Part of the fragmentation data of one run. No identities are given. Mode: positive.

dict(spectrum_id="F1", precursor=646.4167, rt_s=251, productMz=[133.0929, 89.0642, 177.1212, 102.0717, 144.0835, 124.0857, 155.1053, 146.1017, 221.1498, 87.0500, 166.0983, 175.1035, 129.1078, 188.1105], I=[999, 755, 376, 260, 208, 198, 175, 124, 101, 87, 85, 76, 69, 67])

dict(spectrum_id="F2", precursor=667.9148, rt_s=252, productMz=[133.0896, 89.0620, 177.1167, 144.0808, 166.0949, 221.1454, 155.1024, 188.1087, 124.0834, 131.0745, 87.0468, 146.0962, 134.0921, 199.1334], I=[999, 480, 457, 228, 190, 166, 150, 114, 103, 88, 81, 79, 77, 69])

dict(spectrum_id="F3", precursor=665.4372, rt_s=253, productMz=[133.0900, 177.1168, 89.0630, 144.0807, 166.0934, 188.1083, 221.1438, 102.0711, 131.0742, 124.0851, 129.1049, 134.0948, 155.1042, 178.1209], I=[999, 399, 332, 216, 162, 147, 123, 115, 113, 79, 76, 71, 70, 69])

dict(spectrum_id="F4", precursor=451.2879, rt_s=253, productMz=[430.3442, 431.3465, 89.0620, 133.0899, 128.0736, 177.1170, 432.3485, 273.2276, 144.0806, 87.0459, 124.0839, 73.0313, 161.1372, 166.0943], I=[999, 509, 183, 179, 133, 112, 85, 51, 39, 39, 38, 36, 34, 33])

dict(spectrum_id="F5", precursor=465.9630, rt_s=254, productMz=[89.0626, 133.0893, 345.1522, 177.1166, 299.1465, 144.0813, 102.0699, 221.1439, 300.1501, 437.2435, 124.0837, 131.0721, 189.0475, 346.1566], I=[999, 955, 651, 647, 494, 249, 197, 197, 179, 163, 146, 129, 114, 103])

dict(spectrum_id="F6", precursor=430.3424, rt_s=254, productMz=[430.3426, 128.0740, 273.2288, 161.1375, 100.0787, 255.2165, 140.1102, 129.0756, 156.1051, 412.3316, 173.1390, 163.1175, 413.3330, 165.0970], I=[999, 222, 51, 45, 31, 27, 20, 11, 11, 10, 9, 9, 9, 8])

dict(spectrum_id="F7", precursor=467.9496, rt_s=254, productMz=[345.1532, 133.0893, 177.1171, 89.0625, 299.1473, 346.1579, 466.2433, 102.0703, 300.1482, 233.0756, 166.0934, 144.0815, 73.0308, 174.0775], I=[999, 262, 171, 166, 154, 139, 122, 41, 40, 39, 36, 34, 32, 30])

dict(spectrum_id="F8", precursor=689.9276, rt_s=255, productMz=[133.0895, 89.0619, 177.1171, 144.0805, 102.0710, 87.0473, 604.2706, 166.0925, 199.1869, 155.1055, 124.0849, 227.1784, 136.0791, 100.0783], I=[999, 675, 640, 282, 151, 148, 136, 130, 129, 124, 108, 105, 101, 99])

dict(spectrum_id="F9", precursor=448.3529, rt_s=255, productMz=[430.3417, 431.3452, 128.0738, 432.3488, 273.2268, 161.1372, 255.2164, 100.0793], I=[999, 327, 212, 55, 39, 37, 26, 21])

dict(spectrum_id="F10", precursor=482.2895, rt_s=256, productMz=[133.0888, 177.1176, 89.0614, 144.0798, 166.0925, 221.1428, 124.0835, 359.1683, 102.0690, 188.1075, 131.0749, 287.1559, 479.2557, 358.1670], I=[999, 602, 601, 405, 297, 261, 204, 200, 172, 145, 121, 107, 100, 98])

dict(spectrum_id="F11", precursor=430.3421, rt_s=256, productMz=[430.3423, 128.0726, 273.2267, 414.3471, 428.3268, 161.1349, 427.2329, 100.0837, 129.0773, 255.2170, 173.1012, 131.0873, 274.2289, 159.1218], I=[999, 232, 132, 115, 89, 86, 80, 54, 53, 52, 50, 44, 40, 36])

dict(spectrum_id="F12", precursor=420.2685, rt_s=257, productMz=[121.0678, 165.0948, 93.0724, 133.0889, 89.0613, 122.0706, 147.0847, 209.1216, 103.0554, 166.0970, 91.0560, 177.1194, 119.0517, 77.0399], I=[999, 375, 154, 137, 133, 126, 101, 101, 68, 66, 54, 47, 45, 27])

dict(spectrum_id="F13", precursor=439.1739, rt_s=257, productMz=[223.0914, 224.0949, 196.0801, 251.0982, 171.0731, 208.0777, 222.0829, 221.0767, 168.0848, 206.0662, 194.0758, 205.0805, 274.1045, 178.0683], I=[999, 140, 111, 77, 68, 64, 52, 35, 34, 32, 29, 26, 25, 25])

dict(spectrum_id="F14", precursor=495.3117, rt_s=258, productMz=[133.0893, 177.1159, 102.0692, 144.0807, 89.0620, 367.1358, 492.2227, 166.0905, 416.3594, 124.0839, 221.1429, 493.2169, 73.0292, 159.0875], I=[999, 490, 324, 306, 283, 266, 232, 195, 153, 141, 119, 110, 90, 86])

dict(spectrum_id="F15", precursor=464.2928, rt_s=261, productMz=[121.0673, 165.0936, 133.0883, 89.0621, 147.0836, 93.0715, 122.0705, 166.0970, 209.1213, 177.1161, 91.0560, 444.3139, 447.2657, 119.0514], I=[999, 479, 234, 147, 125, 110, 107, 88, 86, 65, 50, 41, 33, 27])

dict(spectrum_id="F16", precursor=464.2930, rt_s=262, productMz=[121.0667, 165.0940, 133.0884, 93.0724, 89.0623, 147.0824, 209.1204, 166.0974, 177.1136, 119.0876, 91.0550, 149.0980, 444.3189, 122.0681], I=[999, 316, 166, 122, 118, 88, 62, 60, 59, 45, 43, 40, 34, 32])

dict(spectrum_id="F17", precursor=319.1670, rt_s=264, productMz=[98.0076, 116.0183, 127.0524, 91.0560, 159.0248, 303.1209, 117.0719, 131.0884, 100.0778, 252.1782, 99.0178, 129.0718, 157.1043, 247.1196], I=[999, 855, 482, 355, 315, 243, 236, 200, 192, 160, 121, 115, 102, 91])

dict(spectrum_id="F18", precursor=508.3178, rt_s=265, productMz=[121.0667, 165.0931, 133.0876, 89.0608, 209.1205, 122.0703, 147.0827, 93.0716, 177.1146, 166.0960, 491.2933, 91.0553, 149.0974, 119.0515], I=[999, 477, 252, 165, 119, 117, 110, 100, 84, 59, 52, 47, 44, 35])

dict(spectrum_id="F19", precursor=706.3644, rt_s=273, productMz=[458.2119, 706.3593, 459.2158, 591.3189, 582.2892, 460.2195, 585.2559, 120.0796, 136.0783, 129.1028, 86.0986, 456.2596, 583.2848, 704.4023], I=[999, 551, 281, 79, 78, 72, 63, 62, 62, 61, 59, 57, 48, 42])

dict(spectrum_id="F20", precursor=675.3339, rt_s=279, productMz=[588.2663, 675.3322, 589.2689, 196.1086, 266.1495, 100.0769, 151.0877, 590.2700, 98.0068, 153.0664, 473.2575, 349.1733, 474.2615, 544.2717], I=[999, 835, 420, 258, 244, 151, 136, 104, 103, 88, 77, 72, 68, 68])

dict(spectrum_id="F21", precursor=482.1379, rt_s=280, productMz=[464.1269, 214.0502, 378.0548, 482.1376, 466.1255, 360.0440, 465.1309, 396.0657, 215.0571, 202.0506, 380.0528, 379.0581, 362.0430, 342.0777], I=[999, 542, 492, 419, 357, 330, 290, 230, 215, 186, 173, 106, 101, 98])

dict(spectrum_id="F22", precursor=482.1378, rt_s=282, productMz=[464.1265, 214.0504, 482.1363, 378.0542, 466.1253, 359.1614, 360.0451, 465.1312, 215.0579, 396.0675, 380.0499, 202.0496, 379.0576, 362.0420], I=[999, 648, 511, 474, 418, 349, 320, 283, 257, 192, 170, 137, 92, 86])

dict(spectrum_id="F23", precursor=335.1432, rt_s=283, productMz=[86.0967, 232.0432, 335.1434, 179.0172, 180.0123, 195.0469, 164.0819, 167.0165, 149.0586, 177.0369, 153.0007, 163.0740, 131.0494, 148.0501], I=[999, 827, 508, 328, 250, 149, 135, 129, 126, 120, 118, 102, 94, 86])

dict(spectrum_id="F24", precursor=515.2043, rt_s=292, productMz=[395.2531, 142.9384, 396.2589, 177.1115, 133.0861, 89.0594, 166.0924, 397.2711, 515.2026, 417.2363, 174.0721, 199.1241, 122.0651, 418.2371], I=[999, 886, 304, 259, 170, 169, 120, 112, 93, 87, 75, 64, 63, 63])

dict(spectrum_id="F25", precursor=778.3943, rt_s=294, productMz=[590.2963, 591.2995, 608.3042, 606.2720, 133.0858, 778.3967, 609.3099, 448.2627, 607.2786, 89.0602, 592.3038, 177.1113, 491.2630, 776.3287], I=[999, 415, 393, 320, 131, 125, 124, 108, 107, 99, 91, 87, 86, 76])

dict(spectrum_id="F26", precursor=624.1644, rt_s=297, productMz=[622.0276, 430.1218, 540.0050, 448.1329, 344.0489, 477.9894, 432.1203, 558.0179, 431.1253, 624.1621], I=[999, 123, 103, 58, 51, 39, 37, 35, 34, 31])

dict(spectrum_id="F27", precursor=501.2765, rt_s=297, productMz=[331.1891, 140.0535, 331.6905, 448.2628, 171.0942, 127.0499, 214.1177, 449.2607, 358.2095, 89.0602, 197.0921, 288.1562, 91.0532, 100.0757], I=[999, 566, 439, 431, 281, 266, 251, 104, 96, 95, 92, 85, 73, 70])

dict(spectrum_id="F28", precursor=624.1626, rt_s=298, productMz=[622.0276, 540.0055, 477.9905, 558.0159, 430.1200, 393.9711, 475.9943], I=[999, 109, 42, 33, 28, 25, 20])

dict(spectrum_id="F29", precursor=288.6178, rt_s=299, productMz=[84.0806, 143.0052, 249.0362, 273.0355, 85.0835, 277.0264], I=[999, 598, 306, 263, 250, 229])

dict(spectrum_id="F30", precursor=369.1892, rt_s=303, productMz=[140.0529, 171.0952, 127.0511, 100.0750, 141.0562, 117.0689, 142.0488, 91.0542, 278.1570, 131.0842, 361.1904, 214.1174, 143.0831, 147.1201], I=[999, 313, 251, 154, 154, 103, 100, 99, 93, 92, 90, 76, 70, 67])

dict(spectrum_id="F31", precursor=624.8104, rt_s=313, productMz=[622.0294, 304.1435, 98.0063, 509.2765, 623.0326, 171.0954, 448.2608, 606.2758, 465.2878, 540.0076, 140.0538, 357.2801, 510.2798, 607.2775], I=[999, 260, 217, 182, 160, 156, 138, 136, 133, 108, 75, 69, 67, 55])

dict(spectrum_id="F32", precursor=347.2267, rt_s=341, productMz=[136.9233, 165.0934, 154.9333, 203.1082, 172.9441, 138.9213, 149.0985, 323.1211, 229.1244, 305.1143, 191.1107, 205.1254, 190.0981, 137.0994], I=[999, 346, 293, 265, 108, 77, 63, 58, 56, 52, 50, 49, 41, 40])

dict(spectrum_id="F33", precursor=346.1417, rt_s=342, productMz=[136.9240, 154.9352, 305.1150, 138.9208, 172.9446, 341.1377, 323.1244, 225.1578, 165.0935, 306.1202, 161.0940], I=[999, 212, 100, 75, 66, 48, 43, 27, 27, 21, 20])

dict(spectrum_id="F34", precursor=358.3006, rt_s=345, productMz=[85.0297, 358.3000, 140.0546, 98.0066, 299.2248, 171.0974, 121.0668, 117.0730, 144.1048, 121.1046, 91.0564, 197.1911, 252.1802, 135.1197], I=[999, 506, 499, 170, 147, 120, 87, 80, 79, 78, 70, 65, 64, 57])

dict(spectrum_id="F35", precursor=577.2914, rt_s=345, productMz=[311.1314, 142.9406, 312.1342, 313.1273, 133.0889, 259.2100, 89.0614, 147.0831], I=[999, 227, 187, 47, 45, 38, 25, 21])

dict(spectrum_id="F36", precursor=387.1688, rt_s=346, productMz=[136.9240, 154.9350, 305.1150, 323.1244, 172.9457, 341.1372, 243.1666, 306.1161, 272.8403, 138.9193, 192.8815, 225.1583, 353.2532, 342.1433], I=[999, 303, 250, 149, 143, 129, 43, 42, 35, 32, 29, 28, 23, 21])

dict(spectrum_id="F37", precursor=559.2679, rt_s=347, productMz=[440.2292, 441.2330, 250.1069, 292.1539, 380.1719, 422.2187, 466.2096, 276.1222, 362.1616, 293.1563, 398.1817, 467.2133, 442.2367, 251.1106], I=[999, 308, 275, 266, 155, 150, 138, 111, 82, 67, 52, 47, 46, 45])

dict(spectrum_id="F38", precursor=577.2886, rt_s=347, productMz=[311.1313, 142.9409, 312.1336, 313.1331, 259.2108, 133.0886], I=[999, 213, 147, 43, 33, 29])

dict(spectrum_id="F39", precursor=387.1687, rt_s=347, productMz=[136.9238, 154.9342, 305.1123, 323.1228, 341.1353, 272.8387, 138.9205, 172.9464, 225.1561, 156.9325, 190.9582, 243.1665, 192.8819, 324.1278], I=[999, 330, 309, 134, 118, 60, 60, 54, 43, 37, 36, 35, 32, 29])

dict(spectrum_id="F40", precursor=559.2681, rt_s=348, productMz=[440.2293, 250.1063, 292.1541, 441.2322, 380.1713, 422.2184, 466.2094, 276.1231, 362.1610, 293.1564, 251.1096, 381.1741, 442.2364, 467.2099], I=[999, 413, 376, 348, 202, 191, 144, 143, 85, 84, 78, 67, 65, 63])

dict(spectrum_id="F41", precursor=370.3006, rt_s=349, productMz=[268.2675, 85.0303, 269.2719, 370.2991, 135.1197, 144.1038, 311.2246, 95.0861, 191.1812, 109.1033, 289.1377, 81.0682, 211.2127, 107.0868], I=[999, 379, 198, 188, 91, 70, 52, 45, 39, 38, 33, 23, 23, 22])

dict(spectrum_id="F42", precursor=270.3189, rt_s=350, productMz=[270.3196, 186.2252, 102.1285, 187.2272, 159.1951, 184.2059], I=[999, 662, 90, 65, 42, 32])

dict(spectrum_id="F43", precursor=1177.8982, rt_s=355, productMz=[357.2843, 358.2875, 375.2947, 785.6023, 786.6059, 339.2735, 376.2983, 359.2906, 767.5922], I=[999, 255, 173, 124, 67, 62, 46, 34, 25])

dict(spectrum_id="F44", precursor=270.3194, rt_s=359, productMz=[270.3192, 186.2243, 102.1290, 184.2083, 187.2288, 114.1288], I=[999, 346, 52, 46, 42, 12])

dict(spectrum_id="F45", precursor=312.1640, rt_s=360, productMz=[169.0672, 141.0719, 227.0729, 197.0623, 199.0778, 131.0510, 170.0716, 112.0774, 142.0754, 161.0628, 138.0938, 103.0556, 228.0764, 142.9409], I=[999, 694, 411, 235, 214, 156, 114, 76, 68, 59, 55, 48, 43, 35])

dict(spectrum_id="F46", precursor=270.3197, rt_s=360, productMz=[270.3189, 186.2245, 184.2068, 158.1924, 187.2280, 102.1260], I=[999, 334, 55, 41, 38, 22])

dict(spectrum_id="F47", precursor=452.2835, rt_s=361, productMz=[311.2620, 365.3253, 383.3375, 312.2653, 280.2655, 415.2876, 366.3289, 449.2934, 346.0534, 253.1966, 227.1842, 255.2141, 213.1698, 135.1188], I=[999, 922, 361, 276, 177, 138, 137, 137, 84, 83, 75, 69, 66, 66])

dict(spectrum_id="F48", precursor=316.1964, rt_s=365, productMz=[135.0469, 112.0776, 316.1964, 136.0500, 194.1580, 86.0984, 168.1416, 213.0931, 187.0805, 231.1057, 155.0893, 183.0856, 159.0846, 154.1273], I=[999, 137, 108, 96, 87, 70, 66, 42, 39, 34, 30, 25, 24, 21])

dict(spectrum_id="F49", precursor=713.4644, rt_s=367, productMz=[713.4642, 133.0894], I=[999, 7])

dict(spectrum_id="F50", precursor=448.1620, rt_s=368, productMz=[344.0716, 430.1501, 346.0693, 362.0834, 345.0748, 432.1483, 448.1618, 431.1536, 364.0812, 347.0723, 363.0867, 143.0152, 433.1514, 214.0645], I=[999, 519, 314, 235, 219, 177, 167, 144, 74, 49, 49, 41, 28, 24])

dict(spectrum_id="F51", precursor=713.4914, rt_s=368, productMz=[713.4907, 133.0947, 89.0654], I=[999, 11, 7])

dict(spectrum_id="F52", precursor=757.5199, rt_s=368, productMz=[757.5197, 133.0946, 89.0658, 177.1235], I=[999, 15, 8, 7])

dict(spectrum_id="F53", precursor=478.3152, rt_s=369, productMz=[478.3136, 133.0949, 89.0659, 147.0904, 437.2639, 191.1187, 177.1240, 475.3047, 393.2362, 349.2060, 475.8065, 305.1765, 451.2593, 124.0892], I=[999, 343, 295, 243, 132, 125, 111, 105, 104, 94, 94, 93, 74, 61])

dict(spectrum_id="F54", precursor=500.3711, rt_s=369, productMz=[133.0989, 89.0685, 147.0948, 177.1290, 437.2780, 191.1254, 497.3341, 481.3074, 497.8353, 393.2464, 349.2173, 102.0776, 495.3045, 173.1132], I=[999, 827, 601, 361, 305, 297, 286, 285, 229, 223, 214, 199, 189, 179])

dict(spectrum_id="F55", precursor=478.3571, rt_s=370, productMz=[133.0989, 89.0685, 147.0949, 191.1251, 177.1293, 437.2773, 475.3192, 393.2477, 475.8206, 305.1866, 173.1124, 349.2156, 102.0774, 124.0933], I=[999, 865, 789, 401, 306, 286, 281, 244, 220, 218, 201, 183, 183, 170])

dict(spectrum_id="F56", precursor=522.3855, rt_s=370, productMz=[133.0987, 89.0685, 177.1291, 147.0948, 481.3080, 437.2776, 519.3499, 519.8502, 393.2479, 102.0776, 191.1249, 349.2170, 495.3040, 144.0906], I=[999, 742, 436, 415, 400, 278, 274, 240, 226, 219, 212, 200, 173, 156])

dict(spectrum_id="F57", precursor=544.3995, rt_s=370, productMz=[133.0988, 89.0685, 177.1295, 481.3075, 525.3380, 147.0947, 437.2778, 541.3645, 393.2469, 144.0909, 539.3350, 541.8668, 102.0776, 349.2171], I=[999, 690, 439, 366, 347, 306, 282, 260, 240, 234, 229, 204, 183, 180])

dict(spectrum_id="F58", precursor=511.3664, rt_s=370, productMz=[133.0988, 89.0685, 481.3072, 177.1292, 437.2785, 147.0947, 393.2472, 349.2170, 305.1862, 495.3053, 144.0905, 191.1254, 482.3121, 102.0770], I=[999, 684, 508, 488, 371, 368, 294, 256, 219, 208, 182, 152, 134, 115])

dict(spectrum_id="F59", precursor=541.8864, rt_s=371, productMz=[133.0967, 89.0671, 177.1264, 525.3300, 481.3001, 147.0926, 437.2702, 539.3260, 144.0885, 393.2419, 349.2114, 102.0758, 166.1032, 124.0906], I=[999, 784, 452, 418, 392, 300, 254, 212, 207, 198, 168, 152, 150, 148])

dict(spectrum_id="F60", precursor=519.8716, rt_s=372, productMz=[133.0968, 89.0670, 481.2999, 177.1265, 147.0921, 437.2698, 393.2407, 495.2942, 144.0883, 349.2123, 184.0880, 517.3398, 191.1221, 305.1810], I=[999, 760, 491, 408, 338, 336, 265, 234, 226, 221, 203, 174, 158, 150])

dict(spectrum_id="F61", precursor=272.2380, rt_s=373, productMz=[90.0602, 95.0911, 109.1077, 85.1060, 81.0753, 91.0632, 71.0902, 183.1828, 96.0943, 123.1248], I=[999, 215, 110, 55, 55, 35, 34, 33, 23, 22])

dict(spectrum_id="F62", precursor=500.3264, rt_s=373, productMz=[500.3240, 89.0654, 133.0938, 481.2902, 437.2617, 147.0888, 349.2039, 177.1234, 393.2341, 495.2857, 497.3140, 305.1753, 144.0849, 451.2591], I=[999, 111, 111, 86, 86, 59, 58, 57, 57, 49, 44, 41, 39, 28])

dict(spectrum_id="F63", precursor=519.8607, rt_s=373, productMz=[133.0938, 89.0650, 481.2879, 177.1225, 437.2611, 147.0890, 393.2318, 144.0848, 349.2040, 305.1747, 495.2840, 184.0842, 191.1183, 482.2939], I=[999, 740, 521, 438, 428, 359, 314, 294, 244, 233, 209, 175, 161, 157])

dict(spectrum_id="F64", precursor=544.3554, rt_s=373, productMz=[272.2379, 90.0604, 273.2414, 183.1851, 544.3526, 109.1077, 95.0912, 91.0637, 254.2267], I=[999, 818, 176, 132, 93, 35, 33, 30, 20])

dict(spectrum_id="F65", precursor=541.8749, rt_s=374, productMz=[272.2380, 90.0605, 273.2415, 183.1852, 109.1077, 95.0913, 91.0635, 254.2270], I=[999, 878, 159, 143, 35, 33, 25, 23])

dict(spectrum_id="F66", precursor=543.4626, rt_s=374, productMz=[272.2352, 90.0595, 273.2387, 183.1834, 95.0903, 109.1066, 91.0628, 254.2238, 184.1870], I=[999, 876, 183, 139, 37, 35, 34, 21, 21])

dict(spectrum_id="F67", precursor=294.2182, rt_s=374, productMz=[294.2180, 112.0413, 266.1916, 267.1985, 285.2079, 276.2063, 224.1520, 226.2654, 284.2015, 82.0006, 239.1491, 223.1495, 227.1440, 289.2089], I=[999, 227, 90, 75, 70, 46, 45, 38, 34, 30, 25, 23, 20, 19])

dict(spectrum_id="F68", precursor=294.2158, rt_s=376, productMz=[294.2159, 112.0419, 267.1929, 266.1919, 285.2057, 284.1999, 223.1442, 276.2035, 95.0889, 270.1839, 82.0015, 241.1542, 259.1657, 268.1937], I=[999, 234, 135, 92, 68, 62, 44, 37, 25, 25, 25, 22, 22, 21])

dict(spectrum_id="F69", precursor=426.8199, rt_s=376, productMz=[310.1814, 266.1902, 284.2018, 328.1934, 90.0586, 302.2117, 223.1459, 311.1847, 267.1954, 285.2042, 241.1569, 399.2335, 259.1693, 272.2329], I=[999, 959, 755, 742, 354, 253, 209, 198, 173, 153, 137, 110, 99, 92])

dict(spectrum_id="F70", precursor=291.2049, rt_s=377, productMz=[266.1873, 284.1973, 223.1441, 241.1530, 267.1903, 264.1732, 285.2025, 146.0179, 128.0075, 254.2186, 81.9990, 97.9945, 112.0411, 142.9948], I=[999, 736, 317, 177, 152, 139, 129, 114, 101, 99, 82, 79, 78, 75])

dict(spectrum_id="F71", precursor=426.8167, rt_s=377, productMz=[310.1783, 266.1879, 284.1986, 328.1901, 90.0580, 302.2102, 223.1452, 267.1911, 329.1932, 311.1830, 285.2019, 241.1532, 399.2307, 272.2304], I=[999, 915, 675, 585, 414, 195, 189, 166, 147, 124, 117, 112, 107, 82])

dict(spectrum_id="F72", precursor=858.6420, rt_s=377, productMz=[316.1961, 317.1995, 758.4973, 757.4932], I=[999, 166, 61, 24])

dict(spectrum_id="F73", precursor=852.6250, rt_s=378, productMz=[316.1963, 757.4937, 581.4017, 758.4974, 582.4071, 311.1362, 310.1788, 752.5370, 328.1908, 399.2291, 759.5027, 753.5394, 583.4095, 537.4123], I=[999, 971, 734, 385, 255, 205, 160, 133, 120, 67, 66, 62, 53, 50])

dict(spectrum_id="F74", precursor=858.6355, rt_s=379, productMz=[316.1942, 317.1977, 758.4934, 757.4912, 759.4976], I=[999, 161, 72, 26, 22])

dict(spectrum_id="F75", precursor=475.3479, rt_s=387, productMz=[165.0928, 205.1251, 203.1090, 439.3266, 191.1091, 149.0983, 166.0967, 177.0936, 440.3309, 137.0990, 217.1249, 163.1134, 411.3345, 421.3149], I=[999, 233, 162, 139, 107, 106, 105, 104, 58, 52, 50, 49, 48, 46])

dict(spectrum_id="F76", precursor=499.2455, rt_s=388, productMz=[380.2068, 338.1595, 406.1866, 381.2103, 320.1485, 238.1061, 339.1635, 407.1895, 306.1325, 346.1285, 321.1525, 337.1519, 499.2446, 276.1218], I=[999, 688, 485, 275, 224, 175, 173, 142, 76, 65, 61, 50, 47, 40])

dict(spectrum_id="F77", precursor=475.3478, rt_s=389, productMz=[165.0933, 205.1244, 203.1092, 439.3260, 166.0970, 191.1094, 137.0982, 177.0941, 149.0989, 440.3313, 217.1260, 163.1138, 95.0874, 411.3295], I=[999, 240, 150, 117, 107, 90, 71, 66, 48, 43, 42, 39, 39, 37])

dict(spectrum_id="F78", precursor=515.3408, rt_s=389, productMz=[515.3399, 497.3295, 498.3326, 479.3174, 499.3359, 513.3004, 459.2517], I=[999, 386, 141, 38, 32, 10, 9])

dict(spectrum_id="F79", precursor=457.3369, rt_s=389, productMz=[165.0929, 205.1254, 203.1089, 191.1092, 149.0987, 166.0968, 137.0977, 177.0944, 313.2796, 204.1151, 109.1034, 95.0880, 163.1156, 149.1342], I=[999, 198, 153, 94, 90, 84, 83, 67, 62, 58, 54, 50, 49, 39])

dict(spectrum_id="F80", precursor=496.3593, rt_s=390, productMz=[184.0809, 104.1113, 496.3597, 380.2173, 165.0977, 338.1688, 406.1971, 125.0050, 185.0835, 313.2856, 86.0999, 478.3472, 320.1581, 205.1299], I=[999, 239, 153, 120, 108, 83, 73, 62, 58, 45, 39, 37, 32, 29])

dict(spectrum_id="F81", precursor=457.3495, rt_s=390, productMz=[165.0976, 205.1306, 149.1003, 166.1022, 203.1137, 313.2901, 121.0691, 137.1015, 163.1190, 177.0990, 119.0910, 173.1365, 107.0889, 147.1209], I=[999, 188, 155, 129, 93, 90, 89, 83, 82, 80, 80, 78, 72, 67])

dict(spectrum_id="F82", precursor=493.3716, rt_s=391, productMz=[184.0808, 104.1112, 165.0978, 125.0052, 313.2859, 86.1007, 478.3482, 185.0842, 439.3376, 166.0699, 205.1316, 258.1194], I=[999, 228, 131, 63, 49, 47, 42, 37, 31, 25, 24, 23])

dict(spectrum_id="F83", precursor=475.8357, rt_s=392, productMz=[121.0728, 133.0949, 233.2055, 89.0659, 165.1021, 451.2598, 177.1237, 277.2350, 407.2296, 147.0905, 93.0761, 363.2021, 149.1058, 234.2093], I=[999, 786, 755, 627, 596, 365, 364, 354, 350, 333, 149, 137, 128, 127])

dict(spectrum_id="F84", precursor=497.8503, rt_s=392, productMz=[184.0855, 121.0728, 133.0946, 233.2053, 104.1138, 89.0659, 165.1020, 147.0903, 177.1239, 277.2351, 407.2305, 451.2604, 124.0889, 380.2281], I=[999, 458, 336, 315, 279, 265, 150, 148, 143, 139, 105, 100, 78, 73])

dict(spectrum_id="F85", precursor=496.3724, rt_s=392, productMz=[184.0858, 121.0728, 133.0950, 233.2055, 89.0657, 493.3453, 104.1139, 165.1015, 147.0898, 177.1243, 277.2352, 494.3500, 496.3704, 407.2299], I=[999, 551, 364, 328, 307, 269, 260, 227, 163, 160, 138, 129, 128, 97])

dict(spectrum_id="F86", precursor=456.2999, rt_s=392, productMz=[121.0728, 133.0949, 89.0658, 453.2907, 233.2057, 453.7922, 165.1021, 456.2986, 147.0900, 93.0763, 102.0746, 177.1245, 122.0764, 277.2342], I=[999, 415, 376, 298, 273, 238, 228, 213, 180, 169, 121, 117, 98, 92])

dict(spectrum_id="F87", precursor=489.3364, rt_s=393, productMz=[121.0728, 133.0947, 233.2057, 89.0658, 451.2599, 165.1018, 407.2311, 147.0902, 277.2346, 177.1248, 363.2016, 102.0745, 234.2087, 124.0890], I=[999, 610, 588, 522, 314, 311, 310, 282, 274, 234, 152, 150, 105, 105])

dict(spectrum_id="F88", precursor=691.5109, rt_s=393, productMz=[277.2361, 233.2069, 133.0955, 89.0664, 177.1251, 165.1029, 121.0735, 147.0910, 278.2397, 234.2105, 149.1067, 259.2241, 321.2651, 209.1322], I=[999, 874, 812, 449, 315, 269, 255, 229, 206, 160, 110, 103, 94, 93])

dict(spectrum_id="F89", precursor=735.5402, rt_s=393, productMz=[277.2361, 133.0954, 233.2067, 89.0663, 177.1249, 165.1030, 121.0735, 278.2399, 147.0910, 234.2103, 259.2243, 321.2651, 149.1067, 131.0797], I=[999, 885, 809, 442, 363, 247, 214, 214, 207, 147, 116, 112, 106, 100])

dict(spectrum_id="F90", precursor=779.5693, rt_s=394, productMz=[277.2362, 133.0955, 233.2069, 89.0664, 177.1250, 165.1029, 278.2397, 147.0911, 121.0735, 234.2103, 259.2244, 321.2654, 175.1094, 131.0797], I=[999, 960, 753, 461, 417, 232, 213, 199, 197, 142, 128, 126, 123, 119])

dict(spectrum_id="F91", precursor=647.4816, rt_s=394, productMz=[277.2363, 233.2070, 133.0955, 89.0664, 165.1030, 121.0735, 177.1251, 147.0911, 278.2398, 234.2103, 149.1068, 209.1322, 259.2242, 321.2654], I=[999, 968, 767, 447, 316, 306, 296, 266, 213, 175, 115, 101, 91, 87])

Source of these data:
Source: Homo sapiens
Mass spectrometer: maXis
Preparation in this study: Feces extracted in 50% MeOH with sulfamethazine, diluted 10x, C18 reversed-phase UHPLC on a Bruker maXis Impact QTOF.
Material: feces
Extract: 50% methanol
Method: C18 RP-UHPLC, Bruker maXis Impact
Clinical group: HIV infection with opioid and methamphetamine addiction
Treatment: with buffer
Project: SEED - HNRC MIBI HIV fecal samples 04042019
